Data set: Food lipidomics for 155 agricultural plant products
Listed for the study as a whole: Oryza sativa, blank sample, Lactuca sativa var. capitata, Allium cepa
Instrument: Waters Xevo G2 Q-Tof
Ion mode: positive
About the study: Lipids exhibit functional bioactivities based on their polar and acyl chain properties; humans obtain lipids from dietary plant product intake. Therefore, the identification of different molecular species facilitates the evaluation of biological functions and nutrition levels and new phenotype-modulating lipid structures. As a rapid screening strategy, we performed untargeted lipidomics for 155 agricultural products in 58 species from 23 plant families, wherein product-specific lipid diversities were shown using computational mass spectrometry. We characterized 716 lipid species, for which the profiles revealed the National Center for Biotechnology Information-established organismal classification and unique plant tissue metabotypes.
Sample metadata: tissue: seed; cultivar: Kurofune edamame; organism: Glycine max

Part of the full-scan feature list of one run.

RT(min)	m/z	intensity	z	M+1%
5.45	932.7760	1.3e3	-	-
5.45	816.6413	1.2e3	-	-
5.45	399.3450	7.6e2	-	-
5.45	255.1662	6.9e2	-	-
5.45	213.1132	6.5e2	-	-
5.45	244.1528	6.3e2	-	-
5.48	945.6565	1.7e3	-	-
5.48	806.6491	1.3e3	-	-
5.48	912.7515	9.8e2	-	-
5.48	624.5598	9.3e2	-	-
5.48	201.1119	5.4e2	-	-
5.51	946.6552	1.6e3	-	-
5.51	427.3707	1.5e3	1	26
5.51	936.7612	1.4e3	-	-
5.51	844.5902	1.3e3	-	-
5.51	427.3942	1.1e3	-	-
5.51	858.6200	1.0e3	-	-
5.51	662.5640	6.7e2	-	-
5.53	586.5347	1.2e3	-	-
5.53	427.3793	1.1e3	-	-
5.53	967.6798	1.0e3	-	-
5.53	906.7725	9.7e2	-	-
5.53	205.0897	6.7e2	-	-
5.55	941.7346	2.1e3	-	-
5.55	420.3190	9.7e2	-	-
5.55	371.3102	6.2e2	-	-
5.58	963.7492	2.0e3	-	-
5.58	923.6909	1.6e3	-	-
5.58	846.6245	1.3e3	-	-
5.58	684.2110	1.0e3	-	-
5.58	912.7156	9.3e2	1	64
5.58	885.7131	6.6e2	-	-
5.58	942.6998	6.3e2	-	-
5.58	129.1077	5.8e2	-	-
5.61	934.7465	1.8e3	-	-
5.61	895.7186	1.2e3	-	-
5.61	792.6687	1.0e3	-	-
5.61	229.1429	7.8e2	-	-
5.61	309.2288	7.0e2	-	-
5.66	911.7431	1.9e3	-	-
5.66	891.7063	1.9e3	-	-
5.66	896.7429	1.4e3	1	65
5.66	1005.7567	1.3e3	-	-
5.66	1042.8164	1.3e3	-	-
5.66	950.6872	1.0e3	-	-
5.66	888.7092	9.3e2	-	-
5.66	260.1517	8.2e2	-	-
5.69	921.7423	1.8e3	-	-
5.69	879.7362	1.6e3	-	-
5.69	933.7442	1.1e3	-	-
5.69	716.5198	9.8e2	-	-
5.69	1038.7678	8.7e2	-	-
5.72	715.5126	1.1e3	-	-
5.72	420.3133	8.3e2	-	-
5.76	782.5659	2.1e3	-	-
5.76	170.1290	2.0e3	-	-
5.76	188.9586	1.6e3	-	-
5.76	892.7119	1.5e3	-	-
5.76	898.7592	1.3e3	-	-
5.76	713.4851	8.1e2	-	-
5.76	788.5984	6.3e2	-	-
5.78	955.7675	2.1e3	-	-
5.78	954.7750	1.9e3	-	-
5.78	916.7225	1.6e3	-	-
5.78	1043.8234	8.1e2	-	-
5.78	708.6149	7.7e2	-	-
5.78	977.8173	6.6e2	-	-
5.82	759.5679	1.1e3	-	-
5.82	246.1691	6.5e2	-	-
5.82	984.7955	5.9e2	-	-
5.86	828.6674	2.2e3	-	-
5.86	1001.7310	2.1e3	-	-
5.86	690.5055	1.8e3	-	-
5.86	876.7310	1.4e3	-	-
5.86	860.6450	1.1e3	-	-
5.86	171.1507	1.1e3	-	-
5.86	262.1615	6.1e2	-	-
5.89	885.7181	2.1e3	-	-
5.89	921.7594	2.1e3	-	-
5.89	986.8171	1.2e3	-	-
5.89	1016.8238	1.0e3	-	-
5.89	255.1591	8.7e2	-	-
5.89	1015.8401	7.4e2	-	-
5.89	1059.8683	5.7e2	-	-
5.93	962.7827	2.2e3	1	46
5.93	786.6104	9.2e2	-	-
5.93	993.7407	7.5e2	-	-
5.96	957.7921	2.1e3	-	-
5.96	987.8067	1.6e3	-	-
5.96	930.6386	1.1e3	-	-
5.96	1058.8519	5.7e2	-	-
5.99	940.7402	1.9e3	-	-
5.99	715.5067	1.2e3	-	-
5.99	868.7103	1.1e3	-	-
5.99	399.3495	9.2e2	-	-
5.99	169.0891	9.2e2	-	-
5.99	1040.7917	8.1e2	-	-
5.99	171.1030	7.8e2	-	-
6.03	920.7540	1.3e3	-	-
6.03	988.7740	1.3e3	-	-
6.03	129.1016	9.2e2	-	-
6.03	420.3201	8.0e2	-	-
6.06	950.6894	2.2e3	-	-
6.06	880.7328	1.6e3	1	26
6.06	923.6706	1.4e3	-	-
6.06	846.6866	8.9e2	-	-
6.06	712.4899	6.2e2	-	-
6.10	956.7953	2.0e3	-	-
6.10	934.8063	1.6e3	-	-
6.10	929.5961	1.3e3	-	-
6.10	894.7325	1.2e3	-	-
6.10	171.1474	6.6e2	-	-
6.13	949.7460	2.0e3	-	-
6.13	922.7500	1.6e3	-	-
6.13	905.6382	9.2e2	-	-
6.13	996.7738	6.4e2	-	-
6.13	260.1502	5.9e2	-	-
6.17	861.6514	1.8e3	-	-
6.17	691.5095	1.0e3	-	-
6.20	916.7481	1.4e3	-	-
6.20	193.1413	8.6e2	-	-
6.20	960.7959	8.4e2	-	-
6.20	197.1185	6.1e2	-	-
6.24	959.8053	2.2e3	-	-
6.24	964.8120	1.9e3	-	-
6.24	1046.8531	1.8e3	-	-
6.24	1001.8238	1.0e3	-	-
6.24	839.6616	8.4e2	-	-
6.24	1019.8360	7.7e2	-	-
6.27	965.8286	1.2e3	-	-
6.27	227.1275	1.2e3	-	-
6.27	1017.8399	1.0e3	-	-
6.31	183.1006	1.5e3	-	-
6.31	147.9299	1.4e3	-	-
6.31	893.7391	1.2e3	-	-
6.31	943.7420	9.7e2	-	-
6.31	171.1497	8.5e2	-	-
6.31	965.7980	7.4e2	-	-
6.31	691.5006	6.4e2	-	-
6.31	992.8599	6.2e2	-	-
6.34	872.5711	1.6e3	-	-
6.34	279.1629	1.6e3	-	-
6.34	782.5670	1.2e3	1	53
6.34	996.7957	7.6e2	-	-
6.37	939.7778	2.0e3	-	-
6.37	1020.8664	7.0e2	-	-
6.37	1010.8075	6.3e2	-	-
6.37	157.0853	5.4e2	-	-
6.41	1026.8272	1.6e3	1	73
6.41	930.6453	1.2e3	-	-
6.41	1047.8472	7.7e2	-	-
6.41	114.0921	5.8e2	-	-
6.44	899.7717	1.2e3	-	-
6.44	1048.7968	8.0e2	-	-
6.47	920.7720	2.0e3	-	-
6.47	392.2859	1.7e3	-	-
6.47	228.1977	1.2e3	-	-
6.47	895.7530	1.1e3	-	-
6.47	994.8126	9.6e2	-	-
6.47	1016.8175	6.4e2	-	-
6.47	449.3382	5.5e2	-	-
6.51	279.1582	2.1e3	-	-
6.51	986.8244	9.9e2	-	-
6.51	1001.7878	9.1e2	-	-
6.51	229.1407	6.7e2	-	-
6.54	954.7053	1.8e3	-	-
6.54	1048.8681	1.4e3	-	-
6.54	169.0846	9.6e2	-	-
6.54	129.1048	8.4e2	-	-
6.54	842.6868	8.2e2	-	-
6.54	966.8123	7.1e2	1	76
6.57	715.5027	1.4e3	-	-
6.57	1003.8325	1.4e3	-	-
6.57	961.8160	1.3e3	-	-
6.61	923.7527	1.5e3	-	-
6.61	1025.8318	1.2e3	-	-
6.61	887.6260	1.2e3	-	-
6.61	941.7765	1.0e3	-	-
6.61	1026.8141	9.9e2	-	-
6.64	848.7310	2.3e3	1	68
6.64	870.7178	1.9e3	1	37
6.64	909.6405	1.6e3	-	-
6.64	968.7942	9.8e2	1	86
6.68	853.7039	1.4e3	-	-
6.68	996.8230	8.4e2	-	-
6.68	691.5212	6.0e2	-	-
6.68	237.1616	5.9e2	-	-
6.71	900.7520	1.9e3	-	-
6.71	992.8453	1.8e3	-	-
6.71	1042.8537	1.5e3	-	-
6.71	244.1545	1.0e3	-	-
6.71	836.7328	8.1e2	-	-
6.71	962.8386	8.1e2	-	-
6.71	987.7912	7.3e2	-	-
6.71	984.7650	6.7e2	-	-
6.71	986.7931	5.6e2	-	-
6.75	147.9320	1.7e3	-	-
6.75	876.7441	1.1e3	-	-
6.75	993.8140	9.6e2	-	-
6.75	420.3268	7.7e2	-	-
6.75	784.5821	6.4e2	-	-
6.75	260.1539	5.7e2	-	-
6.78	905.7690	1.9e3	-	-
6.78	988.8517	1.4e3	-	-
6.78	427.3760	1.1e3	-	-
6.78	155.1065	7.3e2	-	-
6.78	246.1735	6.4e2	-	-
6.78	1031.8419	5.9e2	-	-
6.81	170.1288	1.9e3	-	-
6.81	227.1280	1.0e3	-	-
6.81	897.7887	7.1e2	-	-
6.81	976.8485	5.9e2	-	-
6.83	985.8000	1.2e3	-	-
6.83	716.5173	9.1e2	-	-
6.83	193.1427	7.2e2	-	-
6.86	909.6842	2.0e3	-	-
6.86	1004.8444	1.7e3	1	59
6.86	1030.8396	1.4e3	-	-
6.86	871.7386	1.2e3	-	-
6.86	967.7886	9.9e2	-	-
6.86	963.8200	8.7e2	-	-
6.89	895.7210	1.6e3	-	-
6.89	944.7991	1.2e3	-	-
6.89	871.7505	1.2e3	-	-
6.89	1004.8274	9.4e2	-	-
6.93	932.6770	2.3e3	-	-
6.93	911.9009	2.0e3	-	-
6.93	872.7291	1.9e3	-	-
6.93	903.7855	1.8e3	-	-
6.93	994.8134	1.4e3	-	-
6.93	981.7825	1.2e3	-	-
6.93	1014.8467	8.3e2	-	-
6.93	914.4435	7.9e2	-	-
6.93	975.8052	7.6e2	-	-
6.96	986.8123	1.6e3	-	-
6.96	211.1350	6.6e2	-	-
6.96	916.0875	5.5e2	-	-
7.00	984.8154	2.2e3	-	-
7.00	914.9223	1.3e3	-	-
7.00	914.5169	1.0e3	-	-
7.00	970.8291	9.9e2	-	-
7.00	915.0493	6.3e2	-	-
7.04	185.1149	5.5e2	-	-
7.07	962.8191	1.3e3	-	-
7.07	193.1380	6.4e2	-	-
7.10	870.7162	1.2e3	-	-
7.10	211.1305	8.4e2	-	-
7.10	971.8065	6.7e2	-	-
7.12	1007.8597	7.8e2	-	-
7.12	975.8452	6.4e2	-	-
7.12	151.0988	5.6e2	-	-
7.16	894.7926	1.6e3	-	-
7.16	1016.8486	1.4e3	1	50
7.16	908.6818	9.7e2	-	-
7.16	1034.8995	6.4e2	-	-
7.20	916.5712	2.2e3	-	-
7.20	969.8086	2.1e3	-	-
7.20	926.7496	1.8e3	-	-
7.20	914.9070	1.8e3	-	-
7.20	983.8312	1.6e3	-	-
7.20	1043.8692	1.5e3	-	-
7.20	917.1202	1.3e3	-	-
7.20	983.7947	1.1e3	-	-
7.20	888.6297	9.8e2	-	-
7.20	1006.8376	7.2e2	-	-
7.20	972.8054	6.4e2	-	-
7.23	874.7530	2.2e3	-	-
7.23	968.8285	2.1e3	-	-
7.23	190.9583	1.3e3	-	-
7.23	691.5108	1.1e3	-	-
7.23	872.7752	8.0e2	-	-
7.23	916.4503	6.4e2	-	-
7.27	898.7862	2.2e3	1	58
7.27	936.8158	2.2e3	1	42
7.27	149.0232	1.6e3	-	-
7.27	1032.8878	1.3e3	-	-
7.27	915.0859	9.1e2	-	-
7.27	917.0725	7.1e2	-	-
7.30	938.8454	1.1e3	-	-
7.30	193.1444	1.0e3	-	-
7.30	1032.8544	7.5e2	-	-
7.30	715.5170	7.0e2	-	-
7.33	908.7909	2.1e3	-	-
7.33	878.7776	1.7e3	-	-
7.33	392.2865	1.6e3	-	-
7.33	1004.8626	9.5e2	-	-
7.33	782.5607	7.0e2	-	-
7.33	948.8086	6.2e2	-	-
7.36	875.7695	1.2e3	-	-
7.36	228.1938	1.1e3	-	-
7.36	420.3213	9.7e2	-	-
7.36	155.1074	7.0e2	-	-
7.36	896.7926	5.9e2	-	-
7.39	865.7600	2.1e3	-	-
7.39	911.6700	1.4e3	-	-
7.39	935.8487	9.3e2	-	-
7.39	890.8977	8.7e2	-	-
7.39	1004.8197	6.0e2	-	-
7.43	1018.8645	1.7e3	1	73
7.43	984.8129	1.2e3	-	-
7.43	1005.8639	8.0e2	-	-
7.46	907.7210	2.0e3	-	-
7.46	602.5379	1.1e3	-	-
7.46	601.5170	1.1e3	-	-
7.46	976.8192	5.7e2	-	-
7.49	924.7802	2.0e3	-	-
7.49	915.5675	1.9e3	-	-
7.49	916.1120	1.9e3	-	-
7.49	915.9421	1.6e3	-	-
7.49	985.8369	1.4e3	-	-
7.49	1034.8843	1.0e3	-	-
7.49	919.3283	6.5e2	-	-
7.49	945.7429	5.5e2	-	-
7.53	914.9541	2.0e3	-	-
7.56	228.1962	1.1e3	-	-
7.56	712.4906	6.3e2	-	-
7.60	169.0850	9.6e2	-	-
7.60	211.1323	7.9e2	-	-
7.60	151.0950	7.3e2	-	-
7.60	981.8223	7.0e2	-	-
7.60	877.7983	6.6e2	-	-
7.63	962.8235	1.2e3	-	-
7.63	925.7865	1.1e3	-	-
7.67	989.8324	2.0e3	-	-
7.70	950.8240	9.4e2	-	-
7.70	964.8066	9.4e2	-	-
7.74	171.1486	1.1e3	-	-
7.74	912.6972	1.1e3	-	-
7.74	879.7806	8.9e2	-	-
7.74	1014.8603	8.0e2	1	65
7.74	1006.8483	7.7e2	-	-
7.77	916.5540	1.4e3	-	-
7.77	1046.8804	1.2e3	1	63
7.77	1004.8483	8.4e2	-	-
7.77	193.1433	6.9e2	-	-
7.81	1000.8571	1.1e3	-	-
7.81	129.1030	1.1e3	-	-
7.81	926.7703	9.4e2	-	-
7.81	857.7103	8.2e2	-	-
7.81	420.3182	6.8e2	-	-
7.84	149.9313	1.9e3	-	-
7.84	188.9608	1.4e3	-	-
7.84	279.1576	1.4e3	-	-
7.84	708.6266	1.1e3	-	-
7.84	195.1216	7.8e2	-	-
7.88	793.7046	2.2e3	-	-
7.88	924.8476	1.1e3	-	-
7.88	957.6039	8.2e2	-	-
7.88	920.6464	5.5e2	-	-
7.91	996.8238	1.1e3	-	-
7.91	982.7968	8.6e2	-	-
7.95	1012.8458	2.2e3	-	-
7.95	990.8897	6.6e2	-	-
7.99	831.7226	1.1e3	-	-
7.99	1034.8758	9.9e2	-	-
7.99	1048.8961	6.4e2	-	-
8.02	919.0135	1.2e3	-	-
8.02	977.8727	9.5e2	-	-
8.06	939.7396	2.0e3	-	-
8.06	925.7702	1.7e3	-	-
8.06	715.5016	9.6e2	-	-
8.10	103.1125	7.6e2	-	-
8.13	170.1288	1.8e3	-	-
8.16	870.3490	2.0e3	-	-
8.16	853.7238	1.3e3	-	-
8.20	880.6015	1.2e3	-	-
8.20	984.8047	7.5e2	-	-
8.23	951.8510	1.1e3	-	-
8.23	953.7833	8.3e2	-	-
8.23	794.7240	7.7e2	-	-
8.27	896.2628	2.3e3	-	-
8.27	1014.8542	2.1e3	-	-
8.27	899.5404	1.7e3	-	-
8.27	998.8478	1.6e3	-	-
8.27	1038.6366	9.7e2	-	-
8.31	917.6893	2.1e3	-	-
8.31	952.7969	1.9e3	-	-
8.31	953.8251	1.5e3	-	-
8.35	863.7669	6.8e2	-	-
8.38	861.7915	1.6e3	-	-
8.38	951.8031	1.4e3	-	-
8.38	1000.8732	7.8e2	-	-
8.41	893.7063	2.2e3	-	-
8.41	714.5060	1.3e3	-	-
8.41	885.6679	9.4e2	-	-
8.45	990.8770	1.7e3	-	-
8.56	600.5069	1.2e3	-	-
8.60	1042.6587	1.7e3	-	-
8.60	1001.8876	1.1e3	-	-
8.60	986.8283	1.0e3	-	-
8.60	977.8211	6.1e2	-	-
8.63	955.8447	2.1e3	-	-
8.63	982.8466	1.3e3	-	-
8.63	991.6590	1.1e3	-	-
8.67	251.1844	1.6e3	-	-
8.67	956.8262	8.4e2	-	-
8.70	419.3177	1.5e3	-	-
8.70	967.8376	1.1e3	-	-
8.70	714.5079	9.3e2	-	-
8.74	149.9339	8.2e2	-	-
